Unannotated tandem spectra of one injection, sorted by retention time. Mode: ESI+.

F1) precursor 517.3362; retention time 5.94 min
```
171.0828 : 22
177.1189 : 30
203.1804 : 61
221.1864 : 22
274.2006 : 24
275.1959 : 23
381.2688 : 34
441.2892 : 30
454.1637 : 29
472.1819 : 24
514.3032 : 74
515.3314 : 35
515.3542 : 43
517.3337 : 999
```

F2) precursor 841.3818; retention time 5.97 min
```
193.1041 : 49
279.2110 : 120
339.2345 : 64
340.2367 : 53
483.3181 : 45
541.2742 : 99
661.3127 : 52
779.3817 : 49
781.3712 : 207
782.3665 : 129
837.5124 : 77
839.4003 : 243
839.4919 : 203
841.3821 : 999
```

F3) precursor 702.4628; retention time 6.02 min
```
119.0858 : 85
199.1705 : 999
200.1728 : 97
227.1991 : 183
228.2087 : 92
349.1807 : 59
628.3363 : 88
699.2877 : 67
699.3400 : 183
699.4361 : 94
700.3545 : 68
700.4733 : 67
700.9250 : 82
702.4667 : 559
```

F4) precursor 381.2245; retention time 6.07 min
```
168.9993 : 32
170.8422 : 47
185.0252 : 47
259.2098 : 47
261.1697 : 56
317.1181 : 46
321.1558 : 38
321.2056 : 216
327.2764 : 36
341.2158 : 42
362.2085 : 33
365.1159 : 41
366.8731 : 35
381.2268 : 999
```

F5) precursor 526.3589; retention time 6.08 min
```
85.0995 : 80
133.0872 : 64
147.1164 : 48
161.1325 : 50
199.1694 : 999
200.1749 : 131
203.1795 : 67
281.2507 : 37
405.2263 : 38
465.2442 : 99
481.3370 : 52
523.2912 : 36
524.3016 : 40
526.3604 : 384
```

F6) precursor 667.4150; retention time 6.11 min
```
85.0984 : 325
89.0575 : 702
121.0643 : 525
124.0804 : 421
133.0852 : 999
144.0763 : 520
147.0808 : 320
177.1117 : 915
227.2020 : 310
247.2044 : 560
664.4449 : 335
665.4285 : 406
665.7554 : 621
667.4069 : 943
```

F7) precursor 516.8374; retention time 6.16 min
```
80.0545 : 55
87.0430 : 28
89.0591 : 168
121.0645 : 22
133.0848 : 148
155.0983 : 27
177.1119 : 69
221.1414 : 38
227.2005 : 999
228.2043 : 143
229.2057 : 25
377.2155 : 23
508.3198 : 28
516.8348 : 51
```

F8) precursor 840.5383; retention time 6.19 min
```
227.2006 : 32
228.2047 : 27
639.3565 : 23
836.5826 : 27
837.5013 : 16
837.5890 : 15
838.0052 : 13
840.5378 : 999
```

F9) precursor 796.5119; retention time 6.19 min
```
133.0855 : 14
227.2006 : 27
228.2028 : 17
595.3307 : 30
792.5584 : 26
793.4728 : 24
793.5588 : 13
793.9789 : 17
796.5119 : 999
```

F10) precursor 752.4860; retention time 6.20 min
```
227.1996 : 17
228.2035 : 14
551.3041 : 28
748.5347 : 15
749.4523 : 14
749.9524 : 13
752.4859 : 999
```

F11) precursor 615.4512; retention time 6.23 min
```
89.0594 : 49
133.0856 : 57
177.1124 : 27
227.2003 : 999
228.2035 : 160
597.4209 : 190
598.4247 : 66
615.4510 : 214
```

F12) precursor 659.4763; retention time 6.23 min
```
89.0594 : 52
133.0853 : 51
177.1115 : 20
227.2004 : 999
228.2038 : 157
641.4477 : 89
642.4497 : 32
659.4772 : 142
```

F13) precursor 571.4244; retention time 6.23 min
```
89.0595 : 42
133.0859 : 44
227.2006 : 999
228.2039 : 165
553.3956 : 136
554.3972 : 40
571.4243 : 76
```

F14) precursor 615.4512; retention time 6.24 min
```
89.0593 : 42
133.0850 : 47
177.1119 : 26
227.2005 : 999
228.2038 : 158
229.2067 : 22
597.4218 : 165
598.4249 : 54
615.4509 : 177
```

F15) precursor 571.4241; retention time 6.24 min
```
89.0594 : 38
133.0852 : 35
227.2005 : 999
228.2036 : 162
553.3957 : 135
554.3986 : 42
571.4249 : 80
```

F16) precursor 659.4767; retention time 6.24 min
```
89.0593 : 48
133.0854 : 61
227.2005 : 999
228.2038 : 175
641.4479 : 76
642.4501 : 32
659.4774 : 142
```

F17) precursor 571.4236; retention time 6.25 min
```
89.0594 : 36
133.0852 : 40
227.2003 : 999
228.2036 : 168
553.3945 : 183
554.3973 : 55
571.4243 : 116
```

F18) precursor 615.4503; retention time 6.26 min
```
89.0591 : 40
133.0853 : 50
227.2001 : 999
228.2035 : 171
597.4219 : 108
598.4235 : 34
615.4509 : 112
```

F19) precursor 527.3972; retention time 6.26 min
```
89.0590 : 27
133.0852 : 27
227.2002 : 999
228.2034 : 164
509.3690 : 125
510.3721 : 38
527.3989 : 39
```

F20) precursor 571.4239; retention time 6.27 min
```
89.0590 : 33
133.0851 : 37
227.2003 : 999
228.2037 : 159
553.3945 : 144
554.3982 : 42
571.4235 : 84
```

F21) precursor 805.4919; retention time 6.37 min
```
89.0597 : 35
199.1717 : 40
200.1709 : 28
215.1247 : 54
216.1294 : 24
227.2014 : 33
228.2044 : 25
247.2050 : 42
309.2764 : 51
689.3975 : 23
801.5382 : 34
802.5191 : 60
803.5164 : 365
805.4901 : 999
```

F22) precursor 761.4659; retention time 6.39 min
```
89.0592 : 33
133.0881 : 28
199.1704 : 125
200.1700 : 29
215.1298 : 25
227.1995 : 70
281.2242 : 40
461.2816 : 29
463.2527 : 26
701.3655 : 48
757.5060 : 52
758.5078 : 29
759.4854 : 349
761.4696 : 999
```

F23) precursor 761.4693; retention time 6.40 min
```
133.0865 : 24
149.1360 : 31
177.1174 : 32
199.1669 : 88
215.1262 : 71
227.1976 : 45
309.2779 : 29
326.2740 : 40
327.2955 : 38
705.4627 : 49
758.5220 : 55
758.9360 : 38
759.4858 : 875
761.4713 : 999
```

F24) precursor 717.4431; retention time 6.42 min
```
87.0427 : 28
89.0599 : 22
133.0876 : 36
200.1667 : 20
227.2010 : 31
309.2753 : 46
423.2853 : 19
643.3708 : 21
661.4146 : 24
714.5283 : 28
715.3716 : 24
715.4614 : 518
715.5362 : 34
717.4398 : 999
```

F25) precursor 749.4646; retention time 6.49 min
```
87.0434 : 32
143.1058 : 56
171.1375 : 39
173.1388 : 27
177.1098 : 32
227.2006 : 54
228.2041 : 44
393.2195 : 39
746.4559 : 48
746.5292 : 62
746.9623 : 33
747.4368 : 61
747.4899 : 71
749.4668 : 999
```

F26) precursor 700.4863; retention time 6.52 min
```
87.0417 : 95
133.0866 : 209
143.1048 : 795
171.1374 : 999
172.1421 : 86
227.1999 : 260
241.2137 : 325
327.2844 : 83
697.3746 : 488
697.4177 : 264
697.9212 : 178
698.3763 : 182
698.4587 : 195
700.4878 : 769
```

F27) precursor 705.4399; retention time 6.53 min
```
89.0589 : 35
117.0897 : 23
143.1026 : 33
171.1372 : 33
172.1391 : 24
177.1119 : 29
227.1976 : 73
283.2416 : 26
523.3361 : 26
701.4943 : 23
702.5074 : 67
703.4241 : 112
703.5035 : 44
705.4404 : 999
```

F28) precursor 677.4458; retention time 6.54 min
```
89.0583 : 23
133.0876 : 33
177.1142 : 20
221.1451 : 25
526.2402 : 20
559.3209 : 24
621.3768 : 18
673.4540 : 79
674.2938 : 24
674.4463 : 119
675.4081 : 136
675.4655 : 216
675.9144 : 49
677.4456 : 999
```

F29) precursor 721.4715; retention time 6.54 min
```
133.0861 : 83
159.1173 : 106
241.2174 : 57
242.2182 : 76
341.2800 : 71
425.2637 : 59
545.3044 : 66
583.3516 : 54
665.3541 : 161
717.4866 : 141
718.4813 : 251
719.4835 : 332
719.9379 : 68
721.4695 : 999
```

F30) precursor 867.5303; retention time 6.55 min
```
133.0833 : 40
143.1083 : 23
227.1998 : 67
228.2021 : 97
325.2832 : 33
338.1143 : 28
863.5703 : 76
864.5653 : 84
864.6413 : 28
864.9849 : 41
865.4500 : 28
865.4941 : 43
865.5440 : 145
867.5285 : 999
```

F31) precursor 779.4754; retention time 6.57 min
```
89.0597 : 12
227.2027 : 92
228.2007 : 32
325.2726 : 29
579.3016 : 12
675.9129 : 13
687.4250 : 12
775.4786 : 75
775.5204 : 83
776.4921 : 83
776.9356 : 13
777.4287 : 19
777.5033 : 106
779.4789 : 999
```

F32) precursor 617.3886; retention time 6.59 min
```
245.9359 : 204
246.9216 : 225
287.9460 : 136
289.9456 : 188
321.2408 : 338
329.9593 : 148
331.9550 : 236
393.9738 : 244
455.9888 : 148
475.9964 : 153
477.9874 : 267
540.0073 : 376
558.0171 : 229
617.3854 : 999
```

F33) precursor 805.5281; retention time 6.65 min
```
89.0595 : 17
124.0842 : 16
133.0868 : 16
175.1487 : 19
199.1340 : 16
227.2004 : 22
307.2654 : 24
308.2639 : 24
326.2766 : 29
751.3760 : 18
801.5715 : 23
802.5728 : 24
803.4993 : 25
805.5295 : 999
```

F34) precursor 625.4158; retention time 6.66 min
```
227.2005 : 183
243.9402 : 33
245.9369 : 33
246.9226 : 38
247.9328 : 36
331.9542 : 29
393.9726 : 40
413.9780 : 29
455.9852 : 28
477.9893 : 29
540.0075 : 99
558.0136 : 31
622.0291 : 999
623.0314 : 268
```

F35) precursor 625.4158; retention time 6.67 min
```
227.1996 : 220
245.9356 : 44
247.9316 : 43
289.9417 : 36
331.9534 : 42
393.9702 : 32
413.9776 : 48
455.9860 : 33
475.9940 : 28
477.9881 : 43
540.0063 : 87
558.0174 : 40
622.0297 : 999
623.0332 : 285
```

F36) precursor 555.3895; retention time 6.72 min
```
177.1105 : 21
227.2005 : 999
228.2043 : 162
255.2319 : 145
256.2358 : 24
553.3364 : 32
555.3925 : 106
```

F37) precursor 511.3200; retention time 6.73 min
```
89.0592 : 122
133.0851 : 124
177.1137 : 47
188.0983 : 29
211.2053 : 22
227.2009 : 579
228.2039 : 105
255.2312 : 758
256.2339 : 114
257.2408 : 22
500.3271 : 56
508.8448 : 40
509.3448 : 36
511.3182 : 999
```

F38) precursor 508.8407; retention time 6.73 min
```
87.0419 : 34
89.0599 : 117
133.0853 : 203
144.0760 : 38
177.1110 : 71
188.1079 : 39
227.2006 : 707
228.2040 : 160
255.2315 : 999
256.2357 : 192
257.2334 : 38
500.3268 : 50
500.8316 : 45
508.8368 : 50
```

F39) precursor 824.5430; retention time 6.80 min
```
255.2323 : 31
256.2349 : 25
595.3307 : 18
820.5917 : 16
824.5430 : 999
```

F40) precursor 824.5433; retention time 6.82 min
```
255.2312 : 25
256.2345 : 17
595.3297 : 27
820.5876 : 23
821.5939 : 13
824.5436 : 999
```

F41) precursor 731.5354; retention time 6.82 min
```
89.0593 : 48
133.0854 : 58
177.1108 : 22
255.2318 : 999
256.2352 : 188
713.5056 : 56
714.5063 : 25
731.5353 : 165
```

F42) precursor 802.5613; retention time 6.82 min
```
89.0592 : 57
133.0855 : 79
177.1118 : 50
255.2317 : 999
256.2348 : 150
387.3105 : 22
802.5612 : 66
```

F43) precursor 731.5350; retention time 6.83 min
```
89.0590 : 49
133.0850 : 47
177.1117 : 21
255.2318 : 999
256.2349 : 174
713.5034 : 91
714.5113 : 34
731.5353 : 267
```

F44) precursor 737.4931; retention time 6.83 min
```
735.4875 : 999
737.4940 : 103
```

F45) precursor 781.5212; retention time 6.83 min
```
779.5140 : 999
781.5211 : 104
```

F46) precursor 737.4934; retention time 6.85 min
```
735.4875 : 999
737.4941 : 107
```

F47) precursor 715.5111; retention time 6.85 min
```
89.0593 : 56
133.0855 : 71
177.1116 : 37
255.2316 : 999
256.2354 : 180
387.3105 : 24
713.5056 : 126
```

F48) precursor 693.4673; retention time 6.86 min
```
691.4609 : 999
693.4666 : 101
```

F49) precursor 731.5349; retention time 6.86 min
```
89.0589 : 44
133.0861 : 65
255.2318 : 999
256.2349 : 190
507.2776 : 20
713.5043 : 57
714.5096 : 23
731.5349 : 163
```

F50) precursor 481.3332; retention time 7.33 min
```
87.0435 : 36
89.0586 : 180
90.0615 : 21
102.0666 : 20
133.0852 : 190
155.0992 : 35
175.0960 : 27
177.1125 : 90
199.1261 : 24
221.1382 : 24
239.2378 : 48
283.2636 : 999
284.2678 : 243
285.2728 : 41
```

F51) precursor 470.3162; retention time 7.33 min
```
81.0686 : 34
89.0587 : 87
107.0702 : 34
133.0870 : 45
144.0773 : 45
166.0879 : 42
210.1190 : 32
221.2269 : 34
237.2159 : 39
239.2338 : 53
283.2630 : 999
284.2648 : 187
351.2070 : 49
470.3186 : 110
```

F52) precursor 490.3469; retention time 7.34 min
```
89.0581 : 98
133.0848 : 43
134.0881 : 24
177.1083 : 32
188.1007 : 32
221.1408 : 38
239.2313 : 30
283.2213 : 37
283.2631 : 999
284.2662 : 139
377.2112 : 45
488.3005 : 95
488.7938 : 57
```

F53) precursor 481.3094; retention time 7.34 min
```
87.0434 : 32
89.0594 : 209
133.0848 : 240
155.0984 : 29
175.0967 : 21
177.1106 : 111
239.2358 : 40
283.2627 : 999
284.2663 : 209
285.2661 : 23
481.3082 : 899
```

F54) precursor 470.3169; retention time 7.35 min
```
85.0998 : 28
89.0580 : 59
133.0851 : 61
149.1317 : 22
166.0908 : 64
177.1097 : 32
188.1033 : 49
210.1199 : 28
239.2386 : 55
283.1607 : 24
283.2625 : 999
284.2665 : 256
285.2649 : 29
470.3154 : 142
```

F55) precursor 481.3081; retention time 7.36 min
```
85.1016 : 20
87.0447 : 24
89.0587 : 79
109.1005 : 12
133.0855 : 106
155.0990 : 15
177.1125 : 64
199.1684 : 17
221.1374 : 30
239.2368 : 35
283.2623 : 561
284.2664 : 125
479.3377 : 14
481.3083 : 999
```

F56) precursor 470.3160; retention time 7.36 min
```
83.0844 : 26
85.0992 : 26
89.0590 : 87
109.1033 : 27
133.0847 : 89
144.0755 : 25
177.1106 : 35
188.1022 : 26
239.2396 : 45
283.2632 : 999
284.2650 : 108
285.2715 : 43
351.2047 : 26
470.3147 : 71
```

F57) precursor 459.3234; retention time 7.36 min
```
89.0590 : 177
109.0996 : 28
133.0851 : 202
155.1005 : 28
175.0969 : 30
177.1125 : 193
221.1376 : 35
239.2393 : 44
265.1656 : 29
283.2638 : 999
284.2657 : 235
285.2734 : 25
457.3860 : 24
```

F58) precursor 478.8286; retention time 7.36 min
```
81.0685 : 37
89.0581 : 93
95.0859 : 25
111.0694 : 34
133.0846 : 98
171.1380 : 50
177.1091 : 60
199.1730 : 77
221.1416 : 41
239.2355 : 26
255.2302 : 75
283.2632 : 999
284.2646 : 184
470.3102 : 28
```

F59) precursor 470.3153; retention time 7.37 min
```
81.0681 : 32
89.0588 : 62
95.0850 : 44
109.1026 : 35
123.1203 : 29
133.0842 : 51
177.1173 : 30
205.0919 : 25
210.1212 : 34
239.2380 : 66
283.2622 : 999
284.2672 : 243
467.7830 : 27
470.3105 : 47
```

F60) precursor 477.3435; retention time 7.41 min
```
81.0310 : 44
85.0987 : 65
151.1467 : 47
178.0090 : 36
179.1037 : 50
227.1904 : 38
255.2314 : 999
256.2298 : 233
283.2587 : 152
293.2037 : 39
309.2752 : 38
347.6954 : 56
429.2750 : 50
475.2937 : 39
```

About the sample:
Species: Homo sapiens
Acquired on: maXis impact HD
Preparation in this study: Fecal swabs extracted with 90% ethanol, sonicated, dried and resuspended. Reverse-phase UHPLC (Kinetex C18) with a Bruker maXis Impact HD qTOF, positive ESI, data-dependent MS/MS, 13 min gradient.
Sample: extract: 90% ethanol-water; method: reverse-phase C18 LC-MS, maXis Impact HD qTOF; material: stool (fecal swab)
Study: American Gut Phase 1 - Metabolomics
